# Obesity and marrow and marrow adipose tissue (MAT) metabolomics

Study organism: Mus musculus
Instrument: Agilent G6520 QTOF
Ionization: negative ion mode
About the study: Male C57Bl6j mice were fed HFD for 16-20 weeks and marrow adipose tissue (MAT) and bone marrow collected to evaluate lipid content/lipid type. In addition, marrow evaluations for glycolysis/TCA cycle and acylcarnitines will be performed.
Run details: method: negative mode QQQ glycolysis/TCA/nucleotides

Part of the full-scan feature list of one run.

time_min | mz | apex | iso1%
28.21 | 459.306 | 9.9e2 | -
28.21 | 636.360 | 9.3e2 | -
28.21 | 372.138 | 9.0e2 | -
28.23 | 291.101 | 9.8e2 | -
28.23 | 193.059 | 8.6e2 | -
28.25 | 358.160 | 9.2e2 | -
28.25 | 431.188 | 8.0e2 | -
28.25 | 339.199 | 8.0e2 | -
28.26 | 253.022 | 1.2e3 | -
28.26 | 607.368 | 7.6e2 | -
28.28 | 389.126 | 1.5e3 | -
28.28 | 317.095 | 1.4e3 | -
28.28 | 130.994 | 1.2e3 | -
28.28 | 546.315 | 1.1e3 | -
28.28 | 477.278 | 1.0e3 | -
28.30 | 432.267 | 9.7e2 | -
28.30 | 360.145 | 7.6e2 | -
28.31 | 331.924 | 9.8e2 | -
28.33 | 288.073 | 1.2e3 | -
28.33 | 329.929 | 9.0e2 | -
28.35 | 491.278 | 9.8e2 | -
28.35 | 471.260 | 9.3e2 | -
28.36 | 500.273 | 9.6e2 | -
28.36 | 134.866 | 8.6e2 | -
28.36 | 579.328 | 8.1e2 | -
28.36 | 171.138 | 7.7e2 | -
28.38 | 304.065 | 1.6e3 | -
28.38 | 276.932 | 1.3e3 | -
28.38 | 230.917 | 9.8e2 | -
28.38 | 519.273 | 9.6e2 | -
28.40 | 504.289 | 1.6e3 | -
28.41 | 309.103 | 1.1e3 | -
28.41 | 661.375 | 9.7e2 | -
28.41 | 404.998 | 7.7e2 | -
28.43 | 464.270 | 7.7e2 | -
28.43 | 332.136 | 7.6e2 | -
28.45 | 346.097 | 9.8e2 | -
28.45 | 617.349 | 8.4e2 | -
28.46 | 134.894 | 1.1e3 | -
28.46 | 699.372 | 9.3e2 | -
